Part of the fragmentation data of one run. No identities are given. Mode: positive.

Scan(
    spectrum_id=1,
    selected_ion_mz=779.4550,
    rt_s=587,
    data={99.0800: 10, 108.0893: 10, 115.0772: 21, 117.0899: 21, 157.1208: 26, 163.1115: 7, 175.1328: 50, 215.1679: 9, 231.1592: 8, 233.1728: 44, 291.2183: 13, 349.2580: 12, 367.2658: 8, 389.2496: 18, 425.3095: 11, 447.2932: 10, 465.3474: 11, 505.3361: 12, 563.3780: 9, 679.4573: 7, 705.3885: 8, 779.4543: 100}
)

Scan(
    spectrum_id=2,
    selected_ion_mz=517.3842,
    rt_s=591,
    data={135.1190: 4, 137.0995: 7, 151.0742: 4, 152.0796: 4, 166.1161: 4, 173.0919: 5, 217.0913: 4, 224.1579: 4, 233.1057: 4, 235.1345: 6, 236.0980: 3, 259.1337: 3, 261.1447: 100, 262.1455: 27, 281.1873: 3, 352.2453: 4, 449.3536: 5, 479.3389: 4, 497.3969: 5, 514.4208: 4, 515.3456: 5, 517.3854: 28}
)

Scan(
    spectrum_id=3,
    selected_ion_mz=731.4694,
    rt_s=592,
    data={133.1059: 5, 184.0711: 15, 197.1155: 5, 201.1610: 6, 227.1253: 18, 249.1051: 10, 294.3094: 5, 325.0522: 6, 337.0977: 8, 338.1129: 4, 339.2944: 5, 339.3234: 6, 340.2908: 5, 365.1359: 6, 476.2241: 4, 543.3636: 15, 544.3599: 4, 729.3840: 4, 729.4658: 12, 729.5375: 13, 729.6009: 4, 731.4641: 100}
)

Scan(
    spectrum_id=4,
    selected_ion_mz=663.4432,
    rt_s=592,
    data={181.1628: 6, 187.0392: 6, 217.1018: 7, 241.1005: 6, 245.1931: 6, 313.1911: 7, 325.1898: 6, 351.2452: 8, 365.1285: 7, 369.2457: 7, 407.1945: 9, 475.3376: 8, 492.3732: 6, 529.3697: 6, 599.4222: 13, 600.4262: 6, 621.4050: 12, 660.5054: 12, 661.4075: 8, 661.4678: 15, 661.5141: 8, 663.4412: 100}
)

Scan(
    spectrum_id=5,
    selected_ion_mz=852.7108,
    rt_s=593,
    data={135.1178: 9, 167.0678: 7, 167.1438: 7, 175.1335: 6, 183.2168: 7, 233.1782: 6, 242.1015: 7, 277.2154: 7, 281.1317: 6, 283.2622: 100, 284.2651: 20, 395.3658: 7, 399.2173: 7, 437.2591: 6, 575.3451: 6, 737.4925: 6, 782.5514: 8, 849.6419: 6, 849.6771: 6, 850.5901: 10, 850.6885: 8, 852.7119: 16}
)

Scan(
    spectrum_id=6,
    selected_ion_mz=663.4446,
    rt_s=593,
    data={83.0602: 10, 133.1029: 9, 135.0822: 11, 174.0964: 10, 179.1135: 11, 217.1952: 16, 223.1304: 9, 243.0919: 9, 269.2397: 11, 283.2512: 11, 319.2261: 12, 320.1840: 10, 323.2701: 12, 337.1075: 11, 350.2666: 10, 407.2016: 9, 599.4258: 21, 621.4061: 16, 660.4760: 13, 660.5363: 11, 661.4470: 37, 663.4438: 100}
)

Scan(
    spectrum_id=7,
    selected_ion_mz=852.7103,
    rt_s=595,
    data={100.1177: 5, 123.1205: 8, 177.1102: 8, 211.1331: 5, 249.2229: 5, 271.2598: 7, 279.1884: 6, 283.2618: 100, 284.2740: 7, 309.2419: 7, 329.2108: 5, 348.2513: 4, 399.2515: 5, 509.3900: 5, 583.4398: 5, 653.5877: 5, 679.4828: 5, 783.5829: 4, 849.4559: 7, 849.6291: 5, 850.6238: 7, 852.7087: 37}
)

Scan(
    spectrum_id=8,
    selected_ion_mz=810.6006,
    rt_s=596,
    data={117.0904: 95, 157.1201: 32, 175.1317: 91, 186.1230: 47, 233.1718: 80, 283.2581: 100, 291.2155: 36, 349.2597: 25, 389.2650: 33, 407.2991: 27, 447.2885: 34, 500.3782: 27, 505.3326: 31, 563.3776: 34, 599.4273: 22, 679.4622: 33, 737.4974: 30, 795.5599: 23, 808.5887: 34, 808.6807: 88, 808.7360: 34, 810.6055: 58}
)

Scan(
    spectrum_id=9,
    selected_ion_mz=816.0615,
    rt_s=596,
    data={115.0769: 9, 117.0894: 17, 157.1214: 11, 175.1319: 17, 184.0754: 10, 233.1727: 15, 315.0322: 16, 335.0021: 23, 353.0129: 30, 389.2478: 19, 409.0765: 32, 447.2945: 20, 487.3245: 9, 505.3367: 24, 563.3657: 12, 621.4158: 20, 679.4641: 23, 680.4614: 10, 737.5031: 9, 738.4991: 11, 813.6373: 23, 816.0615: 100}
)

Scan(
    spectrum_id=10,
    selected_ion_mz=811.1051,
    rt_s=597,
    data={117.0903: 86, 157.1216: 39, 159.1390: 20, 175.1325: 100, 184.0719: 20, 186.1226: 46, 215.1433: 39, 233.1737: 78, 244.1641: 24, 283.2616: 39, 291.2158: 72, 302.2050: 29, 349.2545: 23, 389.2530: 31, 407.2988: 24, 425.3118: 24, 447.2922: 36, 505.3309: 29, 563.3766: 31, 621.4221: 28, 679.4549: 28, 808.6874: 41}
)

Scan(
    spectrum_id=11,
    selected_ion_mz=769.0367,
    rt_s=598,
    data={87.0427: 45, 117.0907: 99, 157.1216: 28, 184.0681: 70, 191.1333: 33, 204.1292: 36, 233.1684: 41, 283.2636: 100, 284.2625: 50, 301.1673: 29, 367.2668: 46, 533.3223: 30, 627.5419: 31, 679.4607: 31, 765.4618: 45, 765.5444: 40, 765.6565: 75, 765.7138: 37, 766.4352: 28, 766.4694: 35, 767.4415: 35, 769.0385: 50}
)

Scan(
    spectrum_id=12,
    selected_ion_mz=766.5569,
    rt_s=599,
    data={87.0556: 8, 117.0919: 11, 157.1214: 8, 197.1145: 11, 203.1246: 11, 225.1160: 8, 233.1767: 12, 234.0380: 8, 235.1621: 7, 283.2612: 100, 284.2663: 27, 438.3233: 7, 563.3682: 9, 621.4089: 9, 627.5289: 21, 628.5336: 12, 762.5660: 7, 763.4603: 17, 763.5952: 10, 764.4626: 15, 764.5151: 20, 764.6630: 39}
)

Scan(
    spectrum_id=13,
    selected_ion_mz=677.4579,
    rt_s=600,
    data={100.1054: 3, 189.1093: 4, 195.0962: 6, 227.1299: 7, 229.1411: 3, 245.1400: 4, 247.1626: 3, 257.1009: 4, 283.2723: 4, 337.1016: 27, 338.1072: 7, 365.1327: 52, 366.1364: 8, 375.2147: 4, 419.2271: 4, 421.2200: 8, 422.2219: 4, 467.3623: 3, 505.3420: 9, 674.4580: 4, 675.4731: 14, 677.4573: 100}
)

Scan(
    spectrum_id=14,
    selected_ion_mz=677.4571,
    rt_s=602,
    data={109.0648: 4, 173.1219: 4, 195.0993: 5, 237.1457: 4, 250.1146: 3, 283.2634: 6, 337.1008: 18, 341.3045: 5, 351.2065: 3, 365.1335: 61, 366.1393: 19, 367.1368: 3, 421.2180: 9, 489.3513: 8, 505.3562: 7, 517.3909: 3, 613.4309: 3, 674.4735: 3, 674.5076: 5, 675.4653: 10, 675.4907: 12, 677.4581: 100}
)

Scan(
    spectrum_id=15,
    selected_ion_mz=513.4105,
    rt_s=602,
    data={107.0868: 5, 113.1113: 6, 121.0622: 5, 121.0985: 4, 131.0862: 5, 133.1022: 6, 135.1131: 5, 146.1025: 4, 164.1113: 6, 167.1038: 5, 174.0650: 4, 215.0905: 4, 234.0791: 5, 255.1573: 4, 255.2303: 4, 261.1401: 5, 273.0872: 4, 394.3539: 4, 421.3387: 4, 481.3343: 4, 511.4011: 7, 513.4115: 100}
)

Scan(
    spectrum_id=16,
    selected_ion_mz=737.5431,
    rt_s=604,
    data={107.0865: 8, 142.0932: 8, 207.1377: 9, 261.1902: 8, 293.1725: 10, 323.2556: 15, 385.2911: 8, 395.3535: 8, 407.2357: 7, 410.3102: 7, 423.3333: 12, 503.3645: 7, 599.4217: 7, 635.4158: 7, 636.4448: 7, 671.4686: 7, 733.7416: 8, 734.4511: 7, 735.4394: 11, 735.5141: 17, 735.6137: 8, 737.5364: 100}
)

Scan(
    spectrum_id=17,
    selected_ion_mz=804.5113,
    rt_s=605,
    data={115.0746: 13, 175.1295: 14, 184.0700: 13, 233.1725: 22, 251.0155: 11, 269.0308: 39, 283.2627: 40, 313.0157: 13, 323.0067: 14, 325.0952: 11, 335.1422: 11, 341.0123: 100, 342.0140: 17, 359.0203: 33, 365.1314: 23, 397.0710: 34, 415.0856: 38, 471.1505: 17, 505.3319: 11, 527.2103: 18, 563.3707: 12, 736.5369: 16}
)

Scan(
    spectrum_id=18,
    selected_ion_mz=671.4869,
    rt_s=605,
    data={109.0980: 18, 125.0956: 11, 159.1183: 11, 165.0885: 10, 173.1130: 13, 209.1112: 10, 227.1275: 12, 229.2342: 10, 245.1367: 12, 293.1649: 11, 309.2732: 12, 317.1681: 31, 325.1965: 14, 361.2353: 12, 391.2147: 10, 399.2509: 11, 431.1038: 10, 467.3830: 12, 483.3661: 13, 517.3798: 17, 635.5021: 10, 671.4830: 100}
)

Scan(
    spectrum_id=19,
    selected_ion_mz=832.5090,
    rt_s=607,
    data={279.0861: 21, 295.0059: 16, 309.2802: 42, 311.2953: 17, 323.0027: 40, 335.1500: 26, 341.0141: 16, 351.0040: 16, 351.0724: 20, 359.0268: 15, 369.0101: 21, 407.1335: 22, 409.2266: 22, 435.2058: 38, 436.2037: 18, 451.1596: 17, 453.1399: 22, 481.2052: 42, 537.2681: 100, 538.2748: 21, 639.3333: 75, 640.3375: 29}
)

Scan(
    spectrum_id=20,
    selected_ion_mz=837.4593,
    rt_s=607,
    data={117.0887: 3, 175.1339: 3, 241.1913: 2, 291.2212: 3, 309.2790: 15, 311.2849: 5, 405.2701: 2, 443.3725: 2, 447.2903: 2, 482.2129: 3, 640.3362: 2, 737.5034: 2, 781.3891: 7, 833.5759: 2, 833.6552: 2, 834.4556: 2, 834.5663: 2, 834.6251: 2, 834.7049: 3, 835.4777: 18, 835.5922: 3, 837.4629: 100}
)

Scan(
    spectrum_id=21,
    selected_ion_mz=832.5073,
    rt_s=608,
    data={175.1302: 13, 184.0750: 13, 279.0874: 13, 295.0096: 25, 309.2401: 14, 309.2784: 98, 335.1402: 13, 367.0314: 30, 369.0051: 14, 377.0851: 17, 381.1555: 19, 397.0752: 18, 423.0911: 15, 435.2053: 34, 481.2080: 23, 537.2661: 100, 538.2654: 34, 565.2725: 16, 583.2731: 16, 639.3296: 64, 640.3396: 26, 829.5877: 21}
)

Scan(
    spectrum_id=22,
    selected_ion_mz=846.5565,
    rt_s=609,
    data={337.0186: 9, 353.0134: 4, 355.0292: 100, 356.0328: 13, 373.0431: 8, 409.0776: 4, 411.0906: 31, 412.0939: 9, 415.3177: 8, 429.0994: 8, 448.2906: 6, 467.1493: 9, 485.1615: 8, 505.3275: 5, 541.2316: 20, 597.2892: 7, 727.4267: 7, 815.5645: 5, 842.5868: 4, 843.5498: 5, 843.5995: 13, 844.5879: 29}
)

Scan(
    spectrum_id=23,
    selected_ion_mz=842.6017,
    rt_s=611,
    data={115.0732: 38, 117.0917: 100, 157.1221: 49, 175.1330: 93, 186.1237: 51, 233.1739: 81, 273.1844: 56, 291.2151: 35, 447.2881: 41, 497.3292: 43, 505.3334: 70, 563.3826: 41, 679.4526: 59, 737.4839: 34, 838.4655: 52, 839.4698: 64, 839.5739: 43, 839.6223: 61, 840.1165: 43, 840.5580: 55, 840.6312: 48, 842.6037: 80}
)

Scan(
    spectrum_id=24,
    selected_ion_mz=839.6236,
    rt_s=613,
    data={99.0806: 24, 117.0905: 56, 157.1209: 22, 159.1387: 26, 175.1321: 70, 186.1233: 28, 215.1477: 16, 215.1604: 21, 233.1734: 60, 291.2147: 32, 349.2615: 20, 365.1349: 17, 389.2457: 26, 407.2955: 20, 497.3244: 22, 505.3398: 25, 563.3705: 22, 621.4119: 33, 679.4580: 25, 836.7206: 21, 837.4614: 100, 837.5408: 22}
)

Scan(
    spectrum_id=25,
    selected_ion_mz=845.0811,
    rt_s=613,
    data={117.0910: 15, 157.1229: 14, 175.1331: 16, 186.1237: 14, 215.1416: 22, 233.1750: 16, 244.1649: 27, 273.1890: 24, 291.2149: 18, 331.2294: 13, 360.2492: 13, 389.2512: 26, 447.2909: 20, 505.3377: 12, 506.3388: 14, 563.3796: 18, 621.4169: 22, 679.4662: 11, 842.0960: 20, 842.6000: 54, 843.0954: 20, 845.0830: 100}
)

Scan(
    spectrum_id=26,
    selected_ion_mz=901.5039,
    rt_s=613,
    data={134.0836: 3, 189.0889: 3, 283.2635: 10, 284.2665: 10, 309.2806: 7, 310.2889: 3, 346.1922: 3, 365.1443: 3, 453.0623: 3, 471.3443: 4, 477.1363: 4, 527.3444: 3, 561.2589: 3, 605.2487: 3, 897.6057: 5, 898.5964: 5, 898.7573: 4, 899.5939: 5, 899.6558: 7, 899.6767: 8, 899.9603: 3, 901.5095: 100}
)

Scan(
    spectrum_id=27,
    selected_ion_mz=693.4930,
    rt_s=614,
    data={99.0470: 6, 129.0720: 6, 152.1283: 7, 174.0475: 6, 207.1337: 7, 283.2685: 6, 297.1342: 6, 297.2890: 8, 310.2766: 6, 325.3041: 6, 337.3089: 7, 357.2883: 8, 389.2547: 9, 397.2644: 8, 407.2342: 6, 409.2225: 9, 438.2901: 5, 554.3776: 7, 689.4687: 5, 690.4862: 14, 691.4757: 46, 693.4885: 100}
)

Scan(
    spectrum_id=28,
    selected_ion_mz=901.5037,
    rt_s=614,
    data={167.1008: 3, 195.1353: 3, 211.0942: 3, 283.2577: 4, 284.2662: 3, 293.1756: 3, 312.2235: 4, 337.1169: 3, 378.8980: 3, 473.3564: 4, 508.1396: 3, 551.2352: 4, 607.2833: 3, 615.4566: 4, 641.3893: 3, 897.6422: 3, 897.7409: 6, 898.6097: 3, 898.6860: 4, 899.6497: 8, 899.7251: 6, 901.5071: 100}
)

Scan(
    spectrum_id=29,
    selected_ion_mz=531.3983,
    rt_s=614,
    data={83.0867: 4, 123.1223: 4, 131.0877: 4, 163.1142: 4, 185.0983: 4, 193.1216: 5, 194.1880: 3, 221.1896: 4, 229.1332: 3, 252.1076: 4, 261.1441: 8, 275.1617: 100, 276.1671: 28, 319.1896: 3, 403.2811: 3, 467.3607: 5, 511.3801: 4, 528.4313: 3, 531.3950: 30}
)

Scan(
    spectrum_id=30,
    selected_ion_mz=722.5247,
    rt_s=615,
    data={115.0752: 7, 117.0888: 7, 157.1206: 12, 175.1326: 28, 233.1732: 18, 234.1775: 7, 282.1891: 8, 283.2624: 100, 284.2650: 25, 291.2112: 10, 362.2705: 6, 380.2470: 9, 425.3111: 6, 447.2970: 12, 467.3066: 14, 505.3375: 6, 525.3458: 10, 679.4577: 7, 719.4978: 15, 719.5701: 7, 720.5085: 11, 720.6357: 61}
)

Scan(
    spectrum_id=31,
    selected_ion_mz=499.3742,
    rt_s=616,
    data={95.0503: 9, 133.0958: 6, 173.1183: 5, 182.0942: 5, 215.1053: 23, 215.1757: 7, 243.0512: 9, 243.1357: 100, 244.1345: 20, 314.2757: 6, 325.3151: 5, 359.1981: 6, 441.3147: 5, 459.3403: 10, 461.3248: 6, 496.4126: 5, 497.3583: 8, 497.4170: 8, 499.3704: 52}
)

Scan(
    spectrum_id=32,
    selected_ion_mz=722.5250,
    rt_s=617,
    data={117.0899: 21, 157.1222: 16, 161.1439: 8, 175.1325: 11, 184.0750: 10, 215.1573: 12, 233.1746: 24, 273.1812: 10, 283.2603: 100, 284.2629: 30, 337.1023: 7, 361.2735: 10, 389.2500: 15, 448.2990: 8, 505.3353: 11, 521.4162: 8, 563.3975: 8, 621.4214: 13, 655.4232: 8, 679.4573: 9, 719.5149: 17, 720.6279: 55}
)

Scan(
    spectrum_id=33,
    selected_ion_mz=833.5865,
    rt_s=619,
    data={117.0905: 51, 157.1244: 35, 175.1335: 59, 186.1232: 41, 195.1487: 18, 215.1618: 19, 233.1724: 35, 291.2096: 20, 310.2800: 15, 337.1032: 34, 349.2661: 15, 367.2712: 18, 505.3273: 20, 517.3860: 100, 518.3882: 61, 674.5007: 15, 677.4331: 16, 795.5529: 18, 829.6218: 24, 830.6331: 43, 831.5676: 38, 831.6455: 20}
)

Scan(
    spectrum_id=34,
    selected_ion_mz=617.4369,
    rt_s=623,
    data={92.0552: 3, 135.0894: 3, 152.1885: 3, 195.1669: 3, 221.1517: 3, 283.2583: 10, 284.2726: 3, 311.2961: 8, 331.3399: 4, 333.1674: 26, 335.1949: 7, 359.2016: 4, 408.3045: 4, 411.3582: 9, 429.3788: 3, 503.3152: 4, 522.4611: 3, 600.4787: 5, 614.4388: 6, 615.4291: 12, 615.4766: 10, 617.4397: 100}
)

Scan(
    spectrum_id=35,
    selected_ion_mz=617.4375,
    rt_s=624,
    data={93.0749: 5, 193.0842: 5, 216.0920: 5, 235.1561: 6, 243.2088: 5, 275.1730: 6, 283.2610: 7, 284.2679: 7, 311.2925: 12, 315.1968: 6, 331.1444: 7, 333.1664: 38, 335.1826: 7, 335.2092: 6, 357.8862: 7, 361.1905: 8, 389.2499: 9, 447.2975: 8, 502.3047: 7, 614.4372: 23, 615.4243: 24, 617.4329: 100}
)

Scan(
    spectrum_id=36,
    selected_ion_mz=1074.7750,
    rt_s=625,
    data={117.0903: 24, 155.0696: 12, 157.1223: 29, 175.1327: 31, 215.1590: 12, 216.1676: 12, 233.1754: 34, 273.2034: 15, 319.7159: 11, 331.2297: 15, 349.2646: 14, 352.9015: 10, 407.3172: 10, 477.3289: 10, 563.3777: 10, 622.4151: 11, 773.3576: 12, 854.5825: 10, 1071.8047: 17, 1072.2904: 45, 1072.7974: 40, 1074.7686: 100}
)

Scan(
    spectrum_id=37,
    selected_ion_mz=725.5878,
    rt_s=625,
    data={115.0747: 7, 117.0908: 15, 157.1240: 10, 175.1352: 13, 199.1679: 7, 233.1748: 14, 244.1627: 12, 283.2614: 10, 284.2634: 7, 361.2696: 7, 389.2460: 14, 412.3607: 6, 438.7914: 6, 447.2911: 7, 467.3047: 12, 505.3354: 14, 506.3360: 7, 563.3828: 17, 583.3965: 7, 621.4175: 10, 679.4570: 13, 725.5895: 100}
)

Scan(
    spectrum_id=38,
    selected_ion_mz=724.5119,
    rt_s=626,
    data={117.0901: 30, 157.1183: 30, 175.1318: 43, 186.1247: 20, 215.1599: 26, 233.1702: 39, 244.1593: 26, 273.1900: 20, 283.2624: 100, 284.2647: 34, 313.1960: 21, 364.2617: 21, 409.2622: 32, 447.2942: 29, 496.3288: 27, 505.3374: 36, 563.3812: 24, 621.4203: 34, 679.4579: 26, 720.6338: 24, 721.5770: 19, 721.6353: 65}
)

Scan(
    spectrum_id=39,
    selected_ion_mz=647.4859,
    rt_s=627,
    data={124.0897: 5, 165.1229: 6, 177.1660: 5, 180.9932: 14, 279.2376: 6, 283.2647: 14, 297.2805: 17, 309.2884: 6, 328.3304: 6, 335.2179: 15, 337.1057: 19, 355.2805: 7, 361.1926: 5, 390.2317: 6, 391.2415: 12, 469.3899: 6, 533.3832: 6, 592.5125: 5, 644.4925: 7, 645.4691: 40, 645.5638: 7, 647.4826: 100}
)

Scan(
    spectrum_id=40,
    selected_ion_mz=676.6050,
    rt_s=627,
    data={97.0961: 4, 119.0847: 4, 131.0694: 3, 163.0763: 3, 239.0940: 3, 239.1455: 4, 283.2618: 100, 284.2677: 16, 337.1023: 13, 365.1330: 26, 389.2271: 6, 421.2804: 3, 605.4522: 4, 673.4944: 9, 674.4478: 5, 674.5027: 5}
)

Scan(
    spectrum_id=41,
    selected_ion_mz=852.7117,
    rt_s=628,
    data={85.1035: 6, 87.0447: 6, 110.1044: 7, 117.0904: 6, 127.1448: 5, 227.1188: 6, 247.2060: 5, 283.2617: 100, 283.3525: 6, 284.2634: 16, 329.2466: 6, 407.2891: 5, 415.3411: 10, 471.3114: 5, 509.3931: 7, 782.5820: 5, 808.0043: 7, 849.6462: 6, 849.6835: 6, 850.6503: 7, 850.7354: 9, 852.7138: 33}
)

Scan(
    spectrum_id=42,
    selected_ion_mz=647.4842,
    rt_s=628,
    data={87.0598: 5, 103.0374: 5, 169.1281: 5, 180.9885: 8, 199.0439: 5, 199.1711: 5, 231.2127: 5, 233.0820: 6, 291.1717: 5, 297.2756: 6, 309.2789: 6, 310.2819: 7, 313.2722: 7, 334.1710: 6, 335.2190: 15, 337.1012: 28, 391.2425: 9, 407.3704: 5, 545.4240: 5, 644.4803: 8, 645.4644: 27, 647.4829: 100}
)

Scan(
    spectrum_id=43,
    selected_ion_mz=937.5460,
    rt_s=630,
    data={99.0463: 2, 149.1297: 1, 191.0190: 1, 213.1589: 2, 226.9508: 2, 281.2481: 2, 307.2567: 2, 351.2831: 2, 395.0187: 2, 413.0432: 2, 414.0352: 2, 451.0815: 2, 469.0950: 2, 712.3986: 2, 767.4135: 2, 920.7461: 1, 933.7214: 3, 935.5371: 44, 935.7031: 4, 937.5461: 100}
)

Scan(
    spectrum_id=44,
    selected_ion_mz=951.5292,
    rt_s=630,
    data={101.0352: 5, 101.0983: 6, 131.0706: 4, 159.1284: 7, 255.2316: 4, 295.1994: 7, 337.1142: 9, 396.2816: 4, 427.3827: 4, 521.1849: 4, 636.3268: 4, 652.3394: 5, 658.4589: 4, 676.4775: 5, 874.0977: 5, 885.6091: 6, 895.4474: 4, 947.7776: 5, 948.6063: 9, 949.5459: 20, 949.6606: 5, 951.5274: 100}
)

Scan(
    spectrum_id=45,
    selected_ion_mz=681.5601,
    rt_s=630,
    data={130.1197: 3, 227.1275: 6, 267.1198: 6, 283.2621: 6, 299.1939: 4, 337.1055: 33, 365.1346: 100, 366.1342: 18, 383.2397: 6, 399.2258: 5, 401.2135: 4, 463.3016: 4, 493.3749: 4, 516.3537: 4, 648.7604: 3, 663.4589: 4, 678.5646: 4, 679.4344: 4, 679.4845: 6, 679.5389: 8, 679.5804: 5, 681.5605: 90}
)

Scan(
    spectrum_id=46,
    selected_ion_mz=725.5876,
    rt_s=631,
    data={117.0900: 10, 175.1351: 18, 186.1216: 10, 199.1652: 7, 215.1447: 7, 233.1738: 23, 244.1652: 7, 273.1865: 9, 389.2496: 14, 409.7647: 6, 447.2961: 19, 467.3074: 6, 505.3316: 21, 525.3406: 10, 544.5110: 6, 563.3766: 11, 621.4212: 12, 679.4598: 12, 722.5223: 6, 723.5157: 6, 723.5512: 6, 725.5885: 100}
)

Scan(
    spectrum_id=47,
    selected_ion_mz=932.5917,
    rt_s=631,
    data={355.0313: 9, 393.0089: 32, 395.0240: 59, 396.0322: 11, 411.0189: 44, 412.0211: 17, 413.0327: 100, 414.0382: 19, 467.0824: 28, 469.0990: 76, 470.0967: 13, 523.1407: 23, 525.1618: 58, 526.1610: 20, 579.2007: 10, 581.2145: 21, 655.2944: 20, 656.2929: 12, 711.3555: 30, 841.4934: 13, 929.6708: 10, 929.7164: 9}
)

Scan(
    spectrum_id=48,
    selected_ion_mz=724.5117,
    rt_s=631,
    data={115.0749: 34, 117.0885: 48, 157.1231: 22, 175.1315: 100, 186.1214: 34, 215.1469: 20, 233.1725: 68, 234.1750: 16, 244.1620: 23, 283.2619: 87, 284.2661: 35, 291.2143: 37, 389.2511: 34, 409.7601: 21, 447.2985: 34, 505.3303: 40, 563.3747: 36, 621.4199: 36, 679.4592: 30, 720.6293: 30, 721.6452: 32, 722.5020: 18}
)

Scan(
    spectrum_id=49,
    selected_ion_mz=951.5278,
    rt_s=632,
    data={119.0861: 6, 135.1171: 5, 205.1471: 6, 239.2388: 6, 313.2637: 6, 342.2667: 6, 381.2406: 6, 675.4875: 7, 852.5126: 7, 874.6010: 6, 885.1835: 6, 885.6196: 5, 903.1119: 6, 947.7169: 7, 948.6605: 7, 949.5229: 17, 949.5610: 18, 949.6255: 8, 949.6718: 11, 949.7216: 10, 949.7795: 6, 951.5304: 100}
)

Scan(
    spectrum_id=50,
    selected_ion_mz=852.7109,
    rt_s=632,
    data={93.0682: 4, 99.0463: 4, 115.0737: 5, 117.0885: 6, 117.1284: 4, 157.1225: 7, 175.1309: 6, 183.2110: 4, 233.1779: 6, 283.2596: 100, 284.2649: 24, 365.1340: 5, 396.3618: 4, 566.4179: 6, 621.3746: 5, 653.4781: 6, 679.4583: 5, 834.4849: 4, 848.6767: 4, 850.5671: 7, 850.6682: 5, 852.7078: 24}
)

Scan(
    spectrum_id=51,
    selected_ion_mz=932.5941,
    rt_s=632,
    data={393.0054: 12, 395.0250: 79, 396.0308: 12, 411.0144: 18, 413.0336: 72, 414.0373: 12, 451.0925: 8, 467.0849: 13, 469.0950: 79, 470.0986: 18, 523.1433: 11, 525.1586: 100, 526.1613: 19, 527.1667: 6, 581.2188: 29, 582.2287: 13, 599.2313: 10, 655.2902: 20, 656.2890: 8, 711.3553: 28, 712.3492: 11, 841.4924: 22}
)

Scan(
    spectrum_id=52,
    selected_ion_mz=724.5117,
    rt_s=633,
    data={99.0812: 14, 117.0919: 31, 157.1200: 16, 175.1341: 33, 186.1223: 16, 199.1678: 22, 215.1446: 15, 233.1759: 45, 244.1643: 19, 283.2626: 100, 284.2643: 37, 291.2171: 20, 302.2065: 14, 389.2519: 29, 438.7835: 14, 447.2964: 22, 496.3297: 16, 505.3364: 30, 563.3737: 24, 621.4111: 31, 679.4553: 24, 721.6381: 28}
)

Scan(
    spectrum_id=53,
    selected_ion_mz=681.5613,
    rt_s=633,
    data={93.0569: 3, 121.1011: 3, 135.1214: 3, 153.0832: 4, 199.1699: 10, 280.1633: 3, 283.2625: 5, 284.2670: 3, 285.2675: 6, 291.2237: 3, 299.0628: 3, 317.2028: 3, 337.1012: 41, 365.1326: 83, 366.1382: 19, 367.1396: 3, 381.2293: 3, 493.3901: 4, 678.3994: 3, 678.5287: 3, 679.5233: 4, 681.5643: 100}
)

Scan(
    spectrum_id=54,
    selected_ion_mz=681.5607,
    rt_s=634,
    data={95.0877: 3, 199.1669: 12, 225.1480: 4, 267.1181: 4, 283.2610: 3, 337.1018: 45, 338.1059: 19, 339.1072: 3, 343.2372: 3, 365.1359: 92, 366.1393: 21, 367.1378: 3, 399.2151: 4, 401.2184: 4, 678.4828: 5, 678.5338: 5, 679.3961: 3, 679.4442: 4, 679.5497: 11, 681.5643: 100}
)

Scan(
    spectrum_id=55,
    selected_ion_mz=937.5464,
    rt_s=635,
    data={307.2629: 1, 309.2778: 1, 395.0225: 4, 396.0309: 2, 413.0347: 2, 414.0266: 1, 415.0393: 1, 453.0889: 1, 469.0910: 2, 470.1035: 1, 500.4315: 1, 525.1592: 2, 526.1645: 4, 527.1622: 2, 581.2217: 1, 712.3320: 1, 767.4089: 2, 881.4969: 1, 935.5339: 11, 935.6494: 2, 935.7513: 2, 937.5455: 100}
)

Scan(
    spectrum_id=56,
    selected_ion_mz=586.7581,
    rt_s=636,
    data={115.0751: 43, 117.0906: 58, 166.1259: 33, 175.1354: 74, 186.1218: 43, 233.1696: 82, 255.1546: 34, 291.2154: 34, 301.1364: 59, 303.1526: 32, 313.2054: 40, 319.1800: 35, 389.2495: 64, 390.2573: 34, 397.3405: 34, 447.2936: 100, 505.3291: 76, 563.3732: 64, 583.4307: 78, 583.5067: 34, 584.4251: 46, 584.4686: 45}
)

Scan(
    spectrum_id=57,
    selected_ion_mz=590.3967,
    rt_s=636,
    data={117.0931: 28, 175.1324: 27, 199.1735: 14, 233.1745: 26, 255.1513: 14, 307.1813: 57, 313.1944: 28, 319.1899: 23, 371.2401: 16, 379.2383: 15, 389.2433: 15, 437.7806: 16, 447.2901: 51, 448.2975: 18, 503.3179: 15, 505.3316: 44, 563.3690: 30, 587.4268: 25, 587.5419: 59, 588.4277: 19, 588.5450: 51, 590.3963: 100}
)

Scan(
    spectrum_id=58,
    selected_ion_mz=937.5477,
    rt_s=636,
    data={203.1835: 1, 209.1579: 1, 307.2613: 2, 395.0221: 4, 396.0192: 2, 413.0315: 6, 414.0401: 2, 469.0923: 1, 470.0984: 1, 525.1521: 2, 526.1633: 3, 600.2250: 1, 680.4540: 1, 873.5950: 1, 874.0870: 1, 881.5090: 1, 933.7109: 1, 934.6741: 1, 934.7417: 1, 935.5329: 12, 935.7103: 2, 937.5467: 100}
)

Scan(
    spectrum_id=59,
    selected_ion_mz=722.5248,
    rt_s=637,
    data={115.0764: 15, 117.0900: 34, 157.1185: 15, 175.1315: 33, 215.1594: 8, 233.1730: 37, 234.1762: 12, 283.2614: 100, 284.2665: 12, 291.2134: 11, 349.2548: 10, 389.2502: 11, 447.2846: 20, 496.3257: 10, 505.3298: 23, 563.3783: 12, 583.8929: 10, 621.4164: 19, 679.4645: 14, 719.5012: 18, 720.5172: 9, 720.6306: 43}
)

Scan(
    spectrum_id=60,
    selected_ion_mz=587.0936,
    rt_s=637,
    data={117.0887: 73, 157.1175: 24, 175.1312: 65, 233.1736: 50, 291.2120: 29, 302.2033: 25, 313.1965: 31, 317.1710: 23, 331.2039: 35, 342.2199: 26, 371.2473: 27, 387.2292: 30, 389.2503: 56, 397.3475: 100, 398.3515: 27, 447.2854: 52, 467.3047: 44, 505.3326: 69, 561.3509: 24, 563.3752: 42, 584.4590: 32, 585.4346: 44}
)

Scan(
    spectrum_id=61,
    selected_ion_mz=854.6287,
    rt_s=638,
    data={87.0452: 15, 97.0642: 12, 99.0792: 11, 109.1001: 12, 117.0903: 12, 157.1217: 16, 175.1299: 23, 233.1741: 18, 261.1644: 8, 283.2624: 100, 284.2708: 15, 349.2623: 8, 417.2363: 9, 649.4005: 9, 737.5078: 9, 738.5006: 9, 783.5680: 8, 796.5422: 11, 851.5628: 12, 851.6209: 9, 852.7225: 12, 854.6327: 67}
)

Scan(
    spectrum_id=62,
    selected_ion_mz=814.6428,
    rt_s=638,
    data={117.0916: 57, 147.1149: 25, 173.1161: 25, 175.1326: 65, 233.1757: 79, 243.2116: 24, 261.2239: 26, 499.3466: 32, 500.3401: 30, 621.4050: 27, 634.5780: 78, 635.5766: 55, 652.5845: 100, 737.5193: 25, 795.5437: 26, 810.5634: 27, 811.5581: 35, 811.6090: 51, 811.6494: 39, 812.5727: 42, 812.6550: 24, 814.6458: 90}
)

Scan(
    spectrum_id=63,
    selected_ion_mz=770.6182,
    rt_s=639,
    data={165.1656: 7, 176.1352: 6, 179.1025: 6, 184.0725: 8, 195.0002: 6, 199.1642: 15, 227.2061: 7, 284.2735: 9, 328.3219: 7, 471.3473: 6, 485.2878: 9, 531.3948: 9, 628.5166: 6, 657.4449: 8, 709.5150: 6, 725.1376: 7, 725.8111: 6, 767.5433: 6, 767.6080: 15, 768.5055: 6, 768.6030: 12, 770.6198: 100}
)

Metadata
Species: Homo sapiens
Mass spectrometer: maXis
Study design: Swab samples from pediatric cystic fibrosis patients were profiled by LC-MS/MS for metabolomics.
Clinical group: pediatric cystic fibrosis
Method: maXis LC-MS/MS
Project: Pediatric CF samples
